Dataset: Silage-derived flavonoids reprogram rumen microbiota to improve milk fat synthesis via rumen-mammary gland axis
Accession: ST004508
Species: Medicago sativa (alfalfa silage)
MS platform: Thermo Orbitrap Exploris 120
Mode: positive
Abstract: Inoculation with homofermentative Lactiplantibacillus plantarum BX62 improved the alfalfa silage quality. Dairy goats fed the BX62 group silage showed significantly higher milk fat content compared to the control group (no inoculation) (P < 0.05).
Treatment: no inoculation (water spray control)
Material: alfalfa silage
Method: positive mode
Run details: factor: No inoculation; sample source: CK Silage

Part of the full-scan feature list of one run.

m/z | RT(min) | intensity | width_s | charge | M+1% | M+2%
558.4728 | 3.74 | 2.3e6 | 3 | 1 | 42 | -
199.1480 | 3.74 | 2.2e6 | 8 | - | - | -
371.2410 | 3.74 | 2.0e6 | 5 | - | - | -
439.3568 | 3.74 | 2.0e6 | 6 | - | - | -
383.1515 | 3.74 | 1.9e6 | 4 | - | - | -
401.1569 | 3.74 | 1.7e6 | 3 | - | - | -
432.2955 | 3.74 | 1.5e6 | 5 | - | - | -
301.1067 | 3.74 | 2.2e6 | 3 | - | - | -
411.2354 | 3.74 | 2.2e6 | 17 | - | - | -
351.2365 | 3.74 | 1.8e6 | 4 | - | - | -
404.2641 | 3.74 | 1.6e6 | 6 | - | - | -
283.1514 | 3.74 | 1.6e6 | 3 | - | - | -
371.1483 | 3.74 | 1.5e6 | 3 | - | - | -
769.4728 | 3.74 | 1.4e6 | 3 | - | - | -
446.3101 | 3.74 | 1.3e6 | 9 | - | - | -
414.1885 | 3.74 | 1.3e6 | 2 | - | - | -
458.2914 | 3.74 | 1.3e6 | 4 | - | - | -
327.0864 | 3.74 | 1.3e6 | 3 | - | - | -
392.2063 | 3.74 | 1.3e6 | 3 | - | - | -
813.4626 | 3.75 | 5.1e6 | 3 | 1 | 52 | 15
981.5022 | 3.75 | 4.1e6 | 4 | 1 | 51 | 18
207.1741 | 3.75 | 1.7e6 | 6 | - | - | -
85.0759 | 3.75 | 8.0e6 | 3 | - | - | -
372.2743 | 3.75 | 5.1e6 | 3 | 1 | 26 | -
334.2952 | 3.75 | 4.3e6 | 3 | 1 | 21 | -
414.2854 | 3.75 | 2.4e6 | 6 | - | - | -
189.1637 | 3.75 | 2.4e6 | 6 | - | - | -
263.1639 | 3.75 | 1.9e6 | 3 | - | - | -
76.0392 | 3.75 | 1.8e6 | 3 | - | - | -
217.1585 | 3.76 | 4.1e6 | 8 | - | - | -
214.2528 | 3.76 | 2.9e6 | 6 | - | - | -
440.3005 | 3.76 | 2.9e6 | 9 | 1 | 27 | -
226.1800 | 3.76 | 2.2e6 | 3 | - | - | -
404.2796 | 3.76 | 2.1e6 | 4 | 1 | 34 | -
244.1906 | 3.76 | 1.8e6 | 3 | - | - | -
665.3885 | 3.76 | 1.4e6 | 6 | 1 | 45 | -
266.1726 | 3.76 | 1.4e6 | 3 | - | - | -
200.2371 | 3.77 | 5.7e6 | 4 | 1 | 12 | -
186.2214 | 3.77 | 3.5e6 | 3 | - | - | -
323.2198 | 3.77 | 3.3e6 | 14 | - | - | -
465.1178 | 3.77 | 2.8e6 | 3 | 1 | 25 | -
477.2746 | 3.77 | 2.4e6 | 3 | 1 | 43 | -
293.1724 | 3.77 | 2.3e6 | 4 | - | - | -
645.3973 | 3.77 | 2.2e6 | 3 | 1 | 44 | -
640.4421 | 3.77 | 2.2e6 | 3 | 1 | 36 | -
319.1881 | 3.77 | 1.9e6 | 3 | - | - | -
623.4157 | 3.77 | 1.9e6 | 3 | 1 | 39 | -
473.3628 | 3.77 | 1.8e6 | 9 | - | - | -
345.0968 | 3.77 | 8.3e6 | 3 | 1 | 20 | -
381.2611 | 3.77 | 7.5e6 | 3 | 1 | 21 | -
995.4819 | 3.77 | 5.3e6 | 4 | 1 | 46 | 19
915.4578 | 3.77 | 2.0e6 | 5 | - | - | -
376.2113 | 3.77 | 1.6e6 | 4 | - | - | -
409.2559 | 3.77 | 1.5e6 | 13 | - | - | -
316.2118 | 3.77 | 1.3e6 | 4 | - | - | -
811.4470 | 3.77 | 1.3e6 | 5 | - | - | -
241.1797 | 3.78 | 4.5e6 | 3 | 1 | 17 | -
295.1515 | 3.78 | 3.7e6 | 3 | - | - | -
254.2477 | 3.78 | 1.5e6 | 3 | - | - | -
197.1534 | 3.78 | 1.5e6 | 5 | - | - | -
261.2059 | 3.79 | 5.3e6 | 3 | 1 | 13 | -
179.1428 | 3.79 | 2.4e6 | 6 | - | - | -
647.3777 | 3.79 | 1.6e6 | 6 | - | - | -
243.1589 | 3.79 | 5.7e6 | 3 | 1 | 14 | -
288.2531 | 3.79 | 5.5e6 | 3 | - | - | -
390.2848 | 3.79 | 3.3e6 | 6 | 1 | 24 | 23
424.3054 | 3.79 | 3.1e6 | 7 | 1 | 28 | -
333.2639 | 3.79 | 3.0e6 | 3 | - | - | -
315.2530 | 3.79 | 2.0e6 | 3 | - | - | -
205.1585 | 3.79 | 1.6e6 | 7 | - | - | -
791.4551 | 3.79 | 1.5e6 | 4 | 1 | 45 | -
438.2640 | 3.80 | 7.6e6 | 3 | 1 | 35 | -
355.2462 | 3.80 | 6.7e6 | 4 | 1 | 20 | -
423.2353 | 3.80 | 4.6e6 | 5 | 1 | 23 | -
279.2315 | 3.80 | 4.3e6 | 3 | 1 | 25 | -
418.2799 | 3.80 | 3.1e6 | 8 | 1 | 26 | -
677.4234 | 3.80 | 2.7e6 | 9 | - | - | -
211.1327 | 3.80 | 2.2e6 | 7 | - | - | -
229.1432 | 3.80 | 2.2e6 | 3 | - | - | -
363.1566 | 3.80 | 2.1e6 | 5 | - | - | -
193.1221 | 3.80 | 1.9e6 | 5 | - | - | -
436.2670 | 3.80 | 1.8e6 | 3 | - | - | -
260.1855 | 3.80 | 1.7e6 | 3 | - | - | -
297.2423 | 3.80 | 1.6e6 | 4 | - | - | -
271.1902 | 3.80 | 1.6e6 | 3 | - | - | -
281.1148 | 3.80 | 1.6e6 | 2 | - | - | -
450.2827 | 3.80 | 1.6e6 | 4 | - | - | -
379.2093 | 3.80 | 1.5e6 | 9 | - | - | -
271.0963 | 3.81 | 4.1e6 | 3 | 1 | 16 | -
637.4305 | 3.81 | 3.2e6 | 4 | 1 | 55 | -
451.2301 | 3.81 | 2.9e6 | 5 | 1 | 22 | -
504.3322 | 3.81 | 2.0e6 | 3 | 1 | 34 | -
251.1252 | 3.81 | 1.8e6 | 3 | - | - | -
601.0977 | 3.81 | 1.5e6 | 3 | - | - | -
979.4866 | 3.81 | 1.3e6 | 3 | 1 | 53 | -
453.3361 | 3.81 | 5.2e6 | 3 | 1 | 30 | -
211.0864 | 3.81 | 4.0e6 | 3 | - | - | -
957.5051 | 3.81 | 3.6e6 | 3 | 1 | 58 | -
643.3818 | 3.81 | 2.5e6 | 3 | 1 | 41 | -
85.1010 | 3.81 | 1.6e6 | 115 | - | - | -
